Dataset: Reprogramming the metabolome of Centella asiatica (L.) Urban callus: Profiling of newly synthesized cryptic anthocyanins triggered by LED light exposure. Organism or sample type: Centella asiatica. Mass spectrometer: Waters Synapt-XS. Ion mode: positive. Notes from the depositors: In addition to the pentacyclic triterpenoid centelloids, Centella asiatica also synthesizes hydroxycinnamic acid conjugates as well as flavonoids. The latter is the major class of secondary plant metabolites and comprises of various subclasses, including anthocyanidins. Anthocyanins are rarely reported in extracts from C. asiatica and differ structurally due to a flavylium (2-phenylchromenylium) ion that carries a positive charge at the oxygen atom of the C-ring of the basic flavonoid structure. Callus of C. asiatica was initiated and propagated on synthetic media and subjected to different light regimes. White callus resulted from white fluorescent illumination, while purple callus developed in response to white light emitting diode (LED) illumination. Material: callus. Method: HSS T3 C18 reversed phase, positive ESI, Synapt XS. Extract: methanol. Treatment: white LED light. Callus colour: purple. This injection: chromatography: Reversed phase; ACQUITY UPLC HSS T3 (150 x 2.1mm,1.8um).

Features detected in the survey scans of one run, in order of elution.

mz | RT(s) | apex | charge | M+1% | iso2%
545.211 | 159 | 2.6e2 | - | - | -
279.154 | 159 | 2.3e2 | - | - | -
426.227 | 159 | 2.3e2 | - | - | -
907.317 | 159 | 7.2e2 | - | - | -
461.662 | 159 | 2.9e2 | - | - | -
340.104 | 159 | 2.6e2 | - | - | -
559.193 | 159 | 2.4e2 | - | - | -
463.136 | 159 | 3.2e2 | 1 | 26 | -
927.308 | 159 | 5.2e2 | - | - | -
937.287 | 159 | 3.2e2 | - | - | -
489.158 | 159 | 2.7e2 | - | - | -
590.249 | 159 | 2.2e2 | - | - | -
358.113 | 160 | 5.1e2 | - | - | -
393.102 | 160 | 2.4e2 | - | - | -
609.215 | 160 | 3.3e2 | - | - | -
215.122 | 160 | 5.0e2 | - | - | -
314.096 | 160 | 3.1e2 | - | - | -
315.173 | 160 | 2.3e2 | - | - | -
499.155 | 160 | 7.2e2 | - | - | -
936.257 | 160 | 6.1e2 | - | - | -
937.275 | 160 | 4.4e2 | 1 | 36 | -
444.123 | 160 | 4.2e2 | - | - | -
315.097 | 160 | 3.2e2 | - | - | -
291.112 | 160 | 2.7e2 | - | - | -
229.124 | 160 | 2.3e2 | - | - | -
425.102 | 160 | 3.8e2 | - | - | -
435.143 | 160 | 3.6e2 | - | - | -
453.164 | 160 | 2.8e2 | - | - | -
561.227 | 160 | 2.3e2 | - | - | -
936.291 | 161 | 6.6e2 | - | - | -
617.715 | 161 | 2.4e2 | - | - | -
927.264 | 161 | 6.2e2 | - | - | -
642.159 | 161 | 3.5e2 | - | - | -
612.232 | 161 | 3.2e2 | - | - | -
295.120 | 161 | 2.6e2 | - | - | -
315.158 | 161 | 2.4e2 | - | - | -
475.217 | 161 | 2.3e2 | - | - | -
461.669 | 161 | 2.3e2 | - | - | -
545.205 | 161 | 2.3e2 | - | - | -
259.100 | 162 | 3.2e2 | - | - | -
908.312 | 162 | 2.2e2 | - | - | -
559.201 | 162 | 2.5e2 | - | - | -
178.064 | 162 | 6.8e2 | - | - | -
314.100 | 162 | 3.5e2 | 2 | 38 | -
936.288 | 163 | 5.4e2 | - | - | -
389.070 | 163 | 3.3e2 | - | - | -
319.122 | 163 | 3.3e2 | - | - | -
461.662 | 163 | 3.0e2 | - | - | -
475.234 | 163 | 2.2e2 | - | - | -
927.327 | 163 | 2.2e2 | - | - | -
224.146 | 163 | 2.4e2 | - | - | -
907.310 | 163 | 3.6e2 | - | - | -
208.071 | 163 | 3.2e2 | - | - | -
187.554 | 164 | 2.3e2 | - | - | -
251.169 | 164 | 2.2e2 | - | - | -
213.054 | 164 | 5.1e2 | - | - | -
544.231 | 164 | 3.5e2 | - | - | -
224.153 | 164 | 2.7e2 | - | - | -
470.142 | 164 | 2.2e2 | - | - | -
205.087 | 165 | 2.3e2 | - | - | -
335.084 | 166 | 2.6e2 | - | - | -
242.204 | 166 | 5.2e2 | - | - | -
314.100 | 166 | 2.6e2 | - | - | -
276.190 | 166 | 2.6e2 | - | - | -
203.155 | 167 | 5.8e2 | - | - | -
224.146 | 167 | 2.9e2 | - | - | -
543.204 | 167 | 4.4e2 | 1 | 34 | -
461.161 | 167 | 2.6e2 | - | - | -
460.207 | 167 | 2.5e2 | - | - | -
334.087 | 167 | 2.4e2 | - | - | -
325.162 | 168 | 2.2e2 | - | - | -
232.073 | 168 | 3.0e2 | - | - | -
290.107 | 168 | 4.2e2 | - | - | -
358.245 | 168 | 2.6e2 | - | - | -
389.074 | 168 | 2.3e2 | - | - | -
357.183 | 168 | 2.6e2 | - | - | -
480.136 | 168 | 2.5e2 | - | - | -
250.083 | 168 | 2.4e2 | - | - | -
158.972 | 168 | 2.3e2 | - | - | -
361.137 | 168 | 6.3e2 | - | - | -
232.070 | 169 | 3.8e2 | - | - | -
611.229 | 170 | 4.8e2 | - | - | -
389.066 | 171 | 2.3e2 | - | - | -
158.973 | 171 | 2.9e2 | - | - | -
314.097 | 171 | 2.2e2 | - | - | -
200.005 | 172 | 2.7e2 | - | - | -
208.072 | 172 | 3.1e2 | - | - | -
389.072 | 172 | 2.6e2 | - | - | -
280.117 | 173 | 3.3e2 | - | - | -
247.146 | 173 | 5.7e2 | - | - | -
611.220 | 173 | 3.8e2 | - | - | -
208.069 | 173 | 2.2e2 | - | - | -
166.101 | 174 | 2.5e2 | - | - | -
170.094 | 174 | 2.2e2 | - | - | -
385.248 | 175 | 6.5e2 | 1 | 22 | -
611.215 | 175 | 2.6e2 | - | - | -
280.122 | 176 | 2.2e2 | - | - | -
479.141 | 176 | 2.5e2 | - | - | -
166.101 | 176 | 2.8e2 | - | - | -
357.189 | 176 | 2.2e2 | - | - | -
